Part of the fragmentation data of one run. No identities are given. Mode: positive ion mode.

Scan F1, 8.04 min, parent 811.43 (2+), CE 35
{"peaks": [[736.62, 100], [680.10, 55], [1164.54, 18], [666.12, 17], [722.61, 16], [737.49, 14], [681.09, 10], [1165.54, 9], [793.37, 9], [1065.53, 9], [787.96, 9], [1221.66, 8], [788.62, 7], [738.12, 5], [1222.66, 5], [794.27, 5], [723.50, 4], [1066.57, 4]]}

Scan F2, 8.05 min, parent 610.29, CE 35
{"peaks": [[397.21, 100], [448.23, 92], [398.30, 23], [449.29, 22], [577.27, 21], [195.15, 16], [436.29, 13], [368.19, 11], [365.26, 11], [236.21, 7], [578.41, 7], [366.36, 4], [399.32, 4], [450.35, 4], [592.35, 4], [413.33, 3], [336.37, 3], [395.25, 3]]}

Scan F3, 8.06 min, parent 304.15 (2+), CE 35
{"peaks": [[175.13, 100], [286.17, 8], [215.19, 8], [176.13, 7], [157.18, 3], [90.11, 2]]}

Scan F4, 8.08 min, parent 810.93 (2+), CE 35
{"peaks": [[736.63, 100], [680.61, 35], [679.85, 34], [1164.57, 22], [737.60, 19], [666.09, 18], [722.73, 14], [1165.60, 11], [788.52, 11], [1221.56, 9], [787.92, 9], [1065.62, 8], [1222.63, 7], [728.11, 7], [793.73, 7], [994.54, 6], [1066.70, 6], [1166.74, 5]]}

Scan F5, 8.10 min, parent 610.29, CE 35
{"peaks": [[397.23, 100], [448.28, 86], [577.32, 25], [449.36, 24], [398.28, 22], [195.16, 14], [436.20, 13], [365.30, 10], [368.25, 8], [578.29, 7], [236.26, 7], [366.32, 5], [450.42, 4], [395.31, 4], [591.57, 4], [174.21, 3], [369.23, 3], [380.19, 2]]}

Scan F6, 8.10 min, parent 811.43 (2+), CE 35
{"peaks": [[737.17, 100], [680.09, 98], [736.37, 92], [1164.61, 29], [788.18, 29], [681.03, 27], [1165.55, 23], [665.82, 21], [722.98, 18], [722.32, 15], [1221.67, 13], [1065.57, 13], [789.17, 11], [666.52, 11], [1222.73, 10], [793.17, 9], [1066.71, 9], [994.55, 7]]}

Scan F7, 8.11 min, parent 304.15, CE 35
{"peaks": [[175.14, 100], [286.16, 8], [215.11, 7], [176.23, 6], [157.23, 4]]}

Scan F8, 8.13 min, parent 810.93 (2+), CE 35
{"peaks": [[736.63, 100], [680.09, 57], [1164.68, 23], [737.72, 20], [681.05, 12], [666.58, 12], [722.48, 11], [788.59, 10], [665.84, 10], [1165.69, 10], [1221.70, 10], [787.87, 9], [1065.55, 8], [793.19, 7], [727.84, 7], [723.18, 6], [794.09, 5], [1222.66, 4]]}

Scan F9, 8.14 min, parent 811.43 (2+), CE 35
{"peaks": [[736.64, 100], [680.11, 60], [1164.64, 21], [788.18, 20], [737.56, 20], [722.73, 18], [666.15, 15], [681.11, 14], [1165.65, 13], [1065.59, 7], [1221.61, 7], [1222.63, 6], [728.03, 6], [794.12, 6], [1166.73, 6], [793.33, 6], [1066.62, 5], [994.70, 5]]}

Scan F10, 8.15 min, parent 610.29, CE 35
{"peaks": [[397.29, 100], [448.28, 98], [398.39, 24], [449.32, 23], [577.35, 22], [195.09, 17], [365.22, 16], [436.23, 14], [368.23, 11], [236.18, 11], [578.35, 9], [366.32, 7], [399.31, 5], [450.36, 5], [395.34, 4], [224.31, 3], [196.22, 3], [434.24, 3]]}

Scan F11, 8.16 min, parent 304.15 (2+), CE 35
{"peaks": [[175.11, 100], [176.25, 8], [286.25, 8], [215.23, 7], [157.23, 4]]}

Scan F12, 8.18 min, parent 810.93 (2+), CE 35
{"peaks": [[736.62, 100], [680.11, 53], [1164.60, 19], [666.24, 19], [737.57, 16], [788.12, 15], [681.01, 13], [722.48, 11], [1065.54, 11], [1221.64, 10], [1165.68, 8], [723.22, 8], [793.23, 7], [727.69, 6], [1222.66, 5], [788.99, 4], [1066.49, 4], [994.67, 4]]}

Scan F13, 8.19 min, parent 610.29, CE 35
{"peaks": [[397.30, 100], [448.29, 99], [577.36, 24], [449.30, 22], [398.36, 22], [195.22, 16], [436.26, 15], [365.18, 13], [368.14, 11], [578.43, 8], [396.56, 8], [366.32, 5], [450.29, 5], [236.38, 5], [192.15, 3], [591.32, 3], [369.16, 3], [224.18, 3]]}

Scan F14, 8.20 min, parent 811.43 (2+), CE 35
{"peaks": [[736.62, 100], [680.09, 58], [737.62, 22], [1164.55, 21], [722.63, 19], [788.12, 19], [681.05, 15], [1165.56, 13], [793.33, 12], [666.57, 11], [665.90, 10], [1065.49, 10], [1222.68, 6], [1221.57, 6], [994.52, 6], [1166.62, 5], [727.45, 5], [1066.60, 4]]}

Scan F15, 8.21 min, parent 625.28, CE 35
{"peaks": [[607.36, 100], [413.31, 58], [608.43, 29], [395.34, 22], [593.33, 17], [414.37, 16], [381.29, 12], [594.42, 7], [411.24, 5], [609.30, 5], [412.40, 4], [353.18, 3], [194.98, 3], [560.69, 2], [575.29, 2], [450.31, 2], [396.31, 2], [363.29, 2]]}

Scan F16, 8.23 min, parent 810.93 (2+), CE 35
{"peaks": [[736.64, 100], [680.53, 39], [679.88, 31], [1164.61, 22], [666.15, 21], [722.63, 18], [788.21, 18], [737.58, 16], [1165.66, 15], [1221.68, 10], [1065.61, 9], [727.76, 8], [793.66, 7], [1222.72, 6], [681.66, 6], [1066.61, 5], [671.14, 5], [789.14, 5]]}

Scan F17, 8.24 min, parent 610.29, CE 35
{"peaks": [[448.26, 100], [397.33, 100], [577.29, 26], [398.32, 25], [449.31, 25], [195.06, 17], [365.21, 15], [436.21, 12], [578.35, 10], [396.51, 10], [368.29, 9], [236.13, 7], [366.25, 5], [450.25, 5], [437.23, 4], [399.27, 4], [591.42, 3], [174.20, 3]]}

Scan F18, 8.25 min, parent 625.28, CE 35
{"peaks": [[607.31, 100], [413.34, 56], [608.32, 26], [593.22, 15], [414.34, 12], [395.30, 12], [381.06, 8], [396.26, 7], [594.34, 4], [195.21, 4], [322.14, 4], [448.39, 3], [411.37, 3], [292.25, 3], [450.34, 3], [294.38, 3], [352.53, 3], [609.17, 2]]}

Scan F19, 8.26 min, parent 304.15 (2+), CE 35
{"peaks": [[175.15, 100], [286.23, 9], [176.14, 8], [215.17, 7], [157.23, 4]]}

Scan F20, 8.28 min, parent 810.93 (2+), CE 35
{"peaks": [[736.67, 100], [680.06, 66], [737.61, 28], [1164.62, 23], [666.12, 20], [681.19, 18], [1165.66, 13], [788.64, 13], [722.48, 10], [787.87, 9], [1221.61, 9], [1065.48, 9], [723.22, 8], [794.11, 8], [727.62, 8], [1222.74, 7], [793.26, 7], [1066.53, 6]]}

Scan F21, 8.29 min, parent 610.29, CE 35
{"peaks": [[397.33, 100], [448.25, 99], [449.27, 24], [577.31, 24], [398.33, 23], [195.12, 18], [365.28, 15], [436.14, 13], [368.31, 11], [578.32, 10], [236.19, 8], [396.40, 5], [592.35, 5], [399.39, 5], [437.23, 4], [366.29, 4], [450.38, 4], [348.30, 4]]}

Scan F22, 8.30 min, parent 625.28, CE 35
{"peaks": [[607.32, 100], [413.29, 45], [608.48, 32], [593.40, 19], [395.31, 15], [414.35, 13], [594.28, 7], [411.47, 5], [195.15, 5], [562.02, 5], [381.27, 5], [448.36, 5], [396.35, 4], [412.57, 4], [363.29, 3], [450.55, 2]]}

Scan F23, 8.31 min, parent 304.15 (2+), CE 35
{"peaks": [[175.16, 100], [286.26, 9], [176.24, 8], [215.17, 7], [157.17, 4]]}

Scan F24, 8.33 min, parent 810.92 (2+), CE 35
{"peaks": [[737.14, 100], [680.07, 92], [736.39, 75], [1164.62, 31], [666.12, 28], [788.23, 28], [681.19, 18], [722.45, 17], [1165.64, 17], [1221.57, 14], [1222.64, 13], [994.64, 12], [1065.56, 11], [723.21, 11], [727.69, 10], [1066.61, 9], [666.88, 7], [789.08, 7]]}

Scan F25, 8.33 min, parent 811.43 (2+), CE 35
{"peaks": [[736.65, 100], [680.11, 58], [737.64, 19], [1164.65, 16], [788.24, 16], [722.67, 15], [666.16, 15], [681.14, 14], [1165.67, 11], [1065.53, 8], [727.62, 7], [1221.67, 7], [793.26, 7], [789.14, 6], [1066.59, 4], [1166.60, 4], [308.31, 4], [1222.75, 4]]}

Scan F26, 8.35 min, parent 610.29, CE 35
{"peaks": [[397.28, 100], [448.25, 98], [449.22, 26], [398.29, 24], [577.31, 24], [195.19, 17], [578.34, 12], [365.28, 11], [436.36, 10], [368.25, 8], [236.31, 8], [396.41, 6], [395.31, 5], [366.31, 5], [591.25, 4], [348.24, 4], [196.14, 3], [337.38, 3]]}

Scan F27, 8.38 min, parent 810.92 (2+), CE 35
{"peaks": [[736.64, 100], [680.08, 56], [1164.56, 21], [666.10, 18], [737.49, 17], [788.09, 17], [722.59, 14], [1165.62, 14], [681.16, 13], [793.59, 10], [1065.55, 9], [1221.70, 9], [738.16, 6], [727.70, 6], [994.56, 5], [1166.73, 5], [789.20, 5], [1222.68, 5]]}

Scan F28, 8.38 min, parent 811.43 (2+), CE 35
{"peaks": [[736.64, 100], [680.57, 31], [679.86, 26], [737.61, 19], [788.26, 17], [1164.62, 17], [666.11, 15], [722.63, 15], [1165.54, 9], [1065.55, 8], [1221.68, 7], [1222.63, 7], [793.66, 5], [681.52, 5], [1066.62, 5], [727.93, 4], [994.47, 4], [1166.67, 4]]}

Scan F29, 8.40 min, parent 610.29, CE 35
{"peaks": [[448.29, 100], [397.32, 92], [449.33, 25], [577.33, 24], [398.30, 21], [436.17, 15], [195.24, 15], [365.24, 13], [396.69, 13], [368.29, 10], [578.37, 8], [236.20, 6], [366.31, 4], [399.28, 4], [437.35, 4], [434.19, 3], [395.39, 3], [450.36, 3]]}

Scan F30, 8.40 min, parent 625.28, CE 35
{"peaks": [[607.39, 100], [413.27, 52], [608.37, 43], [395.22, 14], [414.27, 11], [593.50, 10], [411.46, 7], [381.19, 6], [594.37, 5], [195.13, 4], [609.42, 4], [354.31, 3], [382.24, 3], [350.32, 3], [412.22, 3], [363.33, 2], [353.30, 2], [396.23, 2]]}

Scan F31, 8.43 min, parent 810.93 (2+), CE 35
{"peaks": [[736.64, 100], [680.10, 59], [1164.56, 20], [737.53, 16], [666.12, 16], [788.16, 15], [722.69, 14], [1165.59, 12], [681.10, 11], [1221.64, 10], [793.27, 7], [1065.59, 7], [727.93, 7], [1222.69, 6], [1166.63, 5], [789.01, 5], [994.41, 5], [794.32, 4]]}

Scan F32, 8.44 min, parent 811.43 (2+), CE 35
{"peaks": [[736.63, 100], [680.12, 56], [737.55, 27], [1164.62, 21], [722.73, 20], [681.06, 18], [666.57, 11], [787.84, 11], [1165.64, 10], [665.83, 10], [788.63, 10], [1221.63, 9], [1065.63, 7], [793.32, 6], [727.75, 6], [1222.67, 6], [794.10, 5], [994.46, 4]]}

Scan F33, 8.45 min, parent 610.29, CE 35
{"peaks": [[448.27, 100], [397.20, 93], [398.30, 24], [449.26, 24], [577.33, 24], [195.11, 17], [436.23, 14], [368.14, 12], [365.37, 12], [578.33, 9], [236.24, 8], [366.27, 6], [399.42, 4], [450.35, 4], [224.09, 3], [434.26, 3], [437.29, 3], [592.33, 3]]}

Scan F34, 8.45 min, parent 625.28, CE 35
{"peaks": [[607.28, 100], [413.22, 56], [608.34, 39], [395.34, 17], [414.20, 14], [593.39, 10], [381.12, 8], [450.26, 6], [411.41, 4], [396.32, 4], [594.50, 3], [436.38, 2], [353.41, 2], [336.34, 2], [354.27, 2], [609.49, 2]]}

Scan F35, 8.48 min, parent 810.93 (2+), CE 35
{"peaks": [[736.69, 100], [680.11, 57], [666.16, 20], [1164.63, 20], [737.62, 14], [681.07, 13], [787.91, 10], [1165.58, 10], [788.69, 9], [1221.79, 9], [722.57, 9], [793.34, 9], [1065.47, 8], [723.28, 7], [1222.76, 4], [1166.64, 4], [727.81, 4], [994.42, 4]]}

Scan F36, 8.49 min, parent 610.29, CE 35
{"peaks": [[397.23, 100], [448.31, 83], [449.27, 23], [398.27, 22], [577.31, 20], [195.11, 13], [436.16, 12], [365.28, 11], [368.23, 10], [578.43, 8], [236.24, 7], [174.21, 4], [366.33, 4], [450.36, 3], [434.31, 3], [437.34, 3], [369.35, 3], [399.21, 3]]}

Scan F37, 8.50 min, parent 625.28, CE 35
{"peaks": [[607.28, 100], [413.21, 58], [608.36, 37], [395.31, 17], [593.21, 14], [414.26, 11], [195.27, 7], [396.37, 6], [411.38, 6], [381.28, 4], [594.31, 3], [450.33, 3], [382.43, 3], [591.26, 3], [363.33, 2]]}

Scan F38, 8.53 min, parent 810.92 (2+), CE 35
{"peaks": [[736.64, 100], [680.14, 59], [788.18, 22], [737.57, 19], [1164.55, 19], [666.14, 18], [1165.55, 15], [722.76, 14], [681.16, 13], [1221.69, 9], [1065.48, 8], [793.33, 7], [728.14, 5], [1066.64, 5], [1166.54, 4], [994.42, 4], [1222.69, 4], [308.30, 4]]}

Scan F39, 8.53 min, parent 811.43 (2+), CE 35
{"peaks": [[737.18, 100], [680.09, 86], [736.44, 75], [1164.58, 28], [722.65, 21], [666.07, 21], [681.05, 19], [1165.56, 18], [788.56, 18], [787.85, 17], [1221.64, 13], [793.63, 12], [1065.55, 10], [1222.70, 7], [727.72, 7], [1066.47, 7], [1166.60, 6], [1067.61, 5]]}

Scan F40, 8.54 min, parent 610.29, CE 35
{"peaks": [[397.26, 100], [448.26, 95], [398.30, 28], [577.30, 25], [449.27, 23], [195.11, 17], [365.22, 15], [436.14, 12], [236.26, 9], [368.20, 9], [578.34, 9], [395.28, 4], [450.34, 4], [434.25, 4], [592.19, 4], [366.29, 3], [437.24, 3], [224.36, 3]]}

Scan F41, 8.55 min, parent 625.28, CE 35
{"peaks": [[607.35, 100], [413.26, 51], [608.48, 37], [593.36, 20], [395.31, 14], [381.34, 13], [414.30, 10], [411.34, 5], [396.29, 4], [594.35, 4], [412.57, 3], [195.19, 3], [238.28, 3], [363.47, 3], [609.51, 3], [324.22, 2]]}

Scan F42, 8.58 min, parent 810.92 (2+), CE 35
{"peaks": [[736.61, 100], [680.11, 56], [788.19, 23], [666.16, 22], [737.62, 18], [1164.59, 17], [1165.55, 13], [793.17, 10], [1221.57, 10], [681.08, 10], [722.64, 10], [727.95, 9], [1065.56, 8], [794.24, 5], [1066.70, 5], [666.97, 5], [1222.61, 4], [1166.54, 4]]}

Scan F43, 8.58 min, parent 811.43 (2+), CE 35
{"peaks": [[736.64, 100], [680.10, 68], [737.59, 20], [1164.59, 19], [788.23, 18], [722.59, 14], [680.91, 11], [1065.57, 10], [665.90, 9], [1165.64, 8], [666.64, 8], [727.53, 8], [1222.60, 7], [1221.57, 6], [793.22, 6], [994.61, 6], [681.56, 5], [793.98, 4]]}

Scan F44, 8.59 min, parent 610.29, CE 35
{"peaks": [[397.29, 100], [448.25, 87], [398.28, 24], [449.22, 23], [577.31, 22], [195.09, 17], [365.27, 14], [436.26, 13], [396.53, 11], [368.28, 10], [236.17, 9], [578.42, 8], [366.38, 4], [450.31, 4], [395.37, 4], [224.25, 4], [592.51, 4], [413.32, 3]]}

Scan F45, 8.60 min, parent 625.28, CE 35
{"peaks": [[607.37, 100], [413.24, 49], [608.42, 34], [395.36, 12], [414.41, 12], [593.35, 11], [381.28, 8], [411.40, 6], [594.38, 5], [363.36, 4], [448.35, 4], [396.31, 3], [195.15, 3], [450.42, 3], [322.08, 3], [382.41, 2]]}

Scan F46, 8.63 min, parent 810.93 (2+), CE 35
{"peaks": [[736.67, 100], [680.10, 62], [1164.57, 21], [666.17, 20], [737.59, 18], [788.11, 17], [681.06, 13], [722.40, 11], [1165.57, 10], [1221.61, 9], [723.07, 9], [793.17, 9], [1065.55, 8], [1222.64, 8], [1166.66, 5], [1066.48, 5], [994.60, 5], [727.71, 4]]}

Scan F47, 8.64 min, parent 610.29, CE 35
{"peaks": [[397.19, 100], [448.28, 96], [577.34, 24], [449.26, 24], [398.23, 24], [195.22, 19], [436.28, 12], [368.29, 11], [365.21, 11], [578.32, 9], [366.34, 6], [236.29, 6], [399.35, 5], [434.32, 4], [592.39, 4], [174.19, 4], [591.40, 4], [437.33, 3]]}

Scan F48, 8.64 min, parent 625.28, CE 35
{"peaks": [[607.30, 100], [413.25, 50], [608.41, 47], [593.27, 16], [395.38, 15], [414.30, 13], [381.23, 8], [411.32, 7], [594.38, 6], [448.30, 5], [609.36, 3], [195.18, 3], [363.33, 3], [294.42, 3], [322.11, 2], [383.40, 2]]}

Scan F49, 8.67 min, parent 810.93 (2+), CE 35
{"peaks": [[736.66, 100], [680.10, 63], [737.60, 18], [788.16, 18], [1164.56, 17], [722.63, 16], [1165.65, 15], [665.90, 14], [681.12, 11], [666.62, 9], [1065.56, 9], [1221.69, 9], [1222.72, 7], [793.33, 6], [1166.59, 6], [1066.61, 5], [727.72, 5], [994.51, 4]]}

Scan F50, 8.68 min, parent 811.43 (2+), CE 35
{"peaks": [[737.12, 100], [736.44, 88], [680.15, 75], [722.76, 29], [1164.55, 29], [681.07, 21], [666.08, 21], [1165.64, 17], [788.58, 16], [1221.73, 15], [1065.56, 14], [787.92, 14], [793.63, 10], [1222.69, 8], [727.70, 7], [994.54, 6], [1166.64, 6], [723.59, 5]]}

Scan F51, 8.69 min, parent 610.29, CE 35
{"peaks": [[448.26, 100], [397.24, 97], [577.32, 29], [398.38, 26], [449.29, 26], [195.12, 18], [436.20, 15], [368.10, 12], [365.28, 11], [236.24, 11], [578.38, 8], [366.38, 5], [399.44, 5], [413.27, 4], [395.35, 4], [224.27, 3], [437.26, 3], [369.29, 3]]}

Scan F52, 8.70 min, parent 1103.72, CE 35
{"peaks": [[665.34, 100], [1043.49, 40], [666.38, 38], [647.34, 29], [1083.60, 25], [1044.55, 23], [1084.68, 19], [892.44, 19], [486.36, 14], [485.41, 12], [667.42, 9], [607.37, 9], [648.36, 9], [1045.60, 8], [893.30, 8], [339.33, 7], [834.53, 6], [1085.81, 6]]}

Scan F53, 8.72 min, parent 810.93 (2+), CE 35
{"peaks": [[737.13, 100], [736.35, 92], [679.82, 52], [680.44, 51], [1164.59, 37], [788.13, 37], [722.71, 29], [666.14, 27], [1165.60, 21], [1065.50, 17], [681.21, 16], [1221.63, 15], [793.66, 9], [738.05, 9], [994.54, 9], [1066.60, 8], [727.82, 8], [1222.54, 7]]}

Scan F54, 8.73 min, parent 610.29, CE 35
{"peaks": [[397.24, 100], [448.24, 90], [449.23, 28], [398.35, 24], [577.35, 23], [195.17, 19], [365.30, 12], [436.20, 12], [368.28, 11], [578.34, 10], [236.24, 8], [366.25, 4], [450.22, 4], [174.25, 4], [399.49, 4], [380.30, 4], [224.18, 4], [591.33, 3]]}

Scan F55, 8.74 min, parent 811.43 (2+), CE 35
{"peaks": [[736.41, 100], [737.09, 59], [680.62, 51], [679.86, 41], [1164.59, 30], [788.24, 23], [1165.70, 20], [665.95, 20], [722.37, 18], [1221.57, 13], [1065.46, 11], [1222.69, 10], [723.22, 10], [666.97, 9], [793.74, 8], [994.59, 7], [794.52, 7], [681.59, 6]]}

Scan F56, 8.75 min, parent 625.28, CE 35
{"peaks": [[607.30, 100], [413.36, 53], [608.36, 34], [414.41, 23], [395.25, 18], [593.39, 15], [381.28, 9], [195.15, 6], [448.29, 5], [396.35, 5], [411.27, 4], [321.79, 4], [349.21, 4], [363.34, 4], [594.41, 4], [354.12, 3], [382.26, 2], [379.43, 2]]}

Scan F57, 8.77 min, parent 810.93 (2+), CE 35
{"peaks": [[736.39, 100], [737.10, 88], [679.84, 53], [680.58, 51], [1164.66, 36], [788.14, 27], [722.59, 24], [1165.62, 19], [793.13, 16], [1065.53, 15], [1222.53, 15], [666.43, 14], [665.81, 13], [727.86, 13], [1221.53, 12], [1066.56, 11], [723.55, 9], [994.61, 9]]}

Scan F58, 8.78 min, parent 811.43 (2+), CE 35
{"peaks": [[736.63, 100], [680.10, 53], [737.67, 19], [1164.53, 18], [666.12, 15], [1165.59, 13], [681.22, 11], [788.68, 11], [1065.65, 11], [722.36, 10], [723.24, 7], [1221.73, 7], [793.57, 6], [727.59, 6], [728.31, 6], [1222.63, 5], [787.87, 5], [308.17, 5]]}

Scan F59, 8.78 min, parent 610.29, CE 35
{"peaks": [[448.30, 100], [397.27, 89], [449.28, 24], [577.33, 22], [398.26, 21], [195.09, 16], [436.17, 15], [396.58, 12], [365.32, 11], [578.35, 9], [368.18, 8], [236.29, 7], [399.37, 5], [366.41, 4], [434.28, 4], [192.17, 3], [591.38, 3], [560.28, 3]]}

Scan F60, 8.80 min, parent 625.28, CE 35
{"peaks": [[607.30, 100], [413.26, 65], [608.33, 36], [395.37, 20], [593.19, 14], [381.27, 13], [414.38, 11], [411.26, 6], [450.34, 5], [594.33, 4], [195.19, 4], [396.26, 4], [448.22, 3], [382.40, 3], [436.34, 3], [363.14, 3], [236.27, 2], [575.40, 2]]}

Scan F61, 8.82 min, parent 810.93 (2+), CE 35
{"peaks": [[737.12, 100], [736.36, 93], [680.58, 51], [679.83, 47], [1164.60, 34], [666.11, 32], [722.67, 25], [788.11, 20], [1165.58, 19], [1221.62, 13], [1065.56, 12], [793.51, 9], [788.98, 8], [1222.59, 8], [738.02, 7], [727.72, 7], [1066.54, 7], [1166.68, 6]]}

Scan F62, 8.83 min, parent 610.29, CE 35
{"peaks": [[397.29, 100], [448.26, 97], [398.38, 24], [577.32, 21], [449.27, 20], [195.13, 13], [436.12, 13], [368.24, 12], [365.22, 11], [578.32, 9], [236.26, 8], [450.35, 6], [366.27, 4], [592.38, 3], [395.36, 3], [174.11, 3], [337.40, 3], [369.31, 3]]}

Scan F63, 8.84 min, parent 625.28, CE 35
{"peaks": [[607.34, 100], [413.24, 45], [608.37, 38], [414.26, 13], [593.25, 13], [381.24, 11], [395.24, 10], [594.43, 6], [396.21, 5], [411.33, 5], [195.15, 4], [609.44, 4], [322.34, 3], [415.60, 2], [262.21, 2]]}

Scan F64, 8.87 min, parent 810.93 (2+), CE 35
{"peaks": [[737.08, 100], [680.10, 91], [736.31, 86], [1164.57, 30], [666.08, 30], [722.65, 27], [788.20, 27], [1165.55, 19], [1065.56, 17], [1221.70, 16], [681.06, 15], [793.73, 11], [1066.53, 8], [994.51, 8], [727.53, 8], [1166.68, 8], [1222.78, 7], [738.01, 7]]}

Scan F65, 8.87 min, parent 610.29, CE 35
{"peaks": [[397.22, 100], [448.30, 97], [449.25, 22], [398.28, 22], [577.35, 22], [195.18, 14], [436.14, 14], [365.25, 12], [368.21, 10], [236.24, 9], [578.40, 8], [366.35, 6], [450.33, 4], [196.23, 3], [592.31, 3], [395.27, 3], [593.52, 3], [591.39, 3]]}

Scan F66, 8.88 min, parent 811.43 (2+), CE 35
{"peaks": [[737.09, 100], [736.40, 88], [680.18, 80], [1164.55, 30], [788.11, 26], [722.68, 22], [1165.55, 20], [681.29, 17], [666.60, 16], [665.85, 14], [1065.49, 12], [738.03, 12], [1221.74, 12], [1222.66, 9], [793.69, 9], [994.62, 8], [789.10, 7], [792.99, 7]]}

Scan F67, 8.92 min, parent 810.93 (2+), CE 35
{"peaks": [[736.60, 100], [680.12, 54], [1164.63, 19], [737.56, 18], [1165.63, 12], [681.07, 12], [787.95, 12], [666.60, 9], [665.78, 9], [723.07, 9], [1221.73, 9], [788.63, 8], [1065.50, 7], [722.42, 7], [793.44, 5], [1222.70, 5], [994.47, 4], [1066.52, 4]]}

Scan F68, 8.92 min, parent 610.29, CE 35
{"peaks": [[448.26, 100], [397.34, 94], [449.27, 30], [577.36, 27], [398.34, 24], [436.21, 15], [396.69, 13], [195.08, 12], [365.31, 11], [368.32, 10], [236.23, 9], [578.45, 7], [450.36, 6], [366.32, 5], [174.26, 5], [593.38, 5], [592.36, 4], [395.24, 4]]}

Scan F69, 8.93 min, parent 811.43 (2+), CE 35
{"peaks": [[736.65, 100], [679.90, 35], [680.54, 30], [737.53, 18], [788.11, 18], [722.57, 16], [1164.59, 14], [793.23, 13], [1165.57, 10], [666.59, 10], [665.93, 9], [1065.54, 9], [1221.70, 6], [681.46, 5], [1066.62, 5], [1222.67, 5], [727.81, 4], [789.01, 4]]}

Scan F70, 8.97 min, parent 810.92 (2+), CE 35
{"peaks": [[736.61, 100], [680.15, 61], [1164.62, 20], [737.60, 17], [788.17, 17], [1165.60, 14], [665.90, 13], [680.91, 12], [1065.53, 11], [666.50, 10], [723.14, 10], [793.25, 9], [722.42, 8], [1221.68, 8], [727.71, 6], [1066.60, 6], [994.44, 5], [1222.77, 4]]}

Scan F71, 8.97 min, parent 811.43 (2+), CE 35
{"peaks": [[736.64, 100], [680.06, 57], [737.60, 21], [788.16, 15], [1165.65, 15], [666.18, 14], [1164.60, 14], [722.66, 12], [793.25, 9], [680.99, 7], [1221.69, 6], [1065.53, 6], [727.73, 5], [1222.72, 5], [1066.48, 5], [994.52, 4], [681.64, 3], [1166.70, 3]]}

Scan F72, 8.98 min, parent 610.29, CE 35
{"peaks": [[397.31, 100], [448.33, 96], [577.34, 29], [398.26, 24], [449.30, 24], [195.09, 20], [436.20, 13], [365.36, 12], [368.32, 11], [396.55, 10], [236.17, 7], [578.46, 7], [450.35, 5], [366.35, 4], [395.34, 4], [592.36, 4], [369.38, 3], [434.27, 3]]}

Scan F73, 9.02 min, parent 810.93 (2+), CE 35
{"peaks": [[736.61, 100], [680.14, 61], [737.55, 20], [722.71, 18], [788.18, 17], [1164.58, 17], [666.51, 11], [681.05, 11], [665.87, 11], [1165.60, 10], [1065.53, 8], [1221.59, 7], [728.13, 7], [789.01, 7], [793.58, 7], [1066.57, 6], [1222.71, 6], [994.51, 5]]}

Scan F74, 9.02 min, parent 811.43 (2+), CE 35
{"peaks": [[736.69, 100], [680.14, 60], [737.55, 18], [681.05, 17], [666.14, 16], [1165.63, 15], [722.62, 15], [1164.62, 15], [788.73, 12], [788.03, 10], [1221.64, 9], [1065.58, 9], [727.68, 7], [793.36, 7], [1166.66, 5], [994.51, 5], [1066.64, 5], [1222.66, 4]]}

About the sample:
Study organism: Glycine max
Acquired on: LTQ-FT (Thermo Fisher Scientific)
Run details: cultivar: Koitozairai; tissue: green seed; organism: Glycine max
Study: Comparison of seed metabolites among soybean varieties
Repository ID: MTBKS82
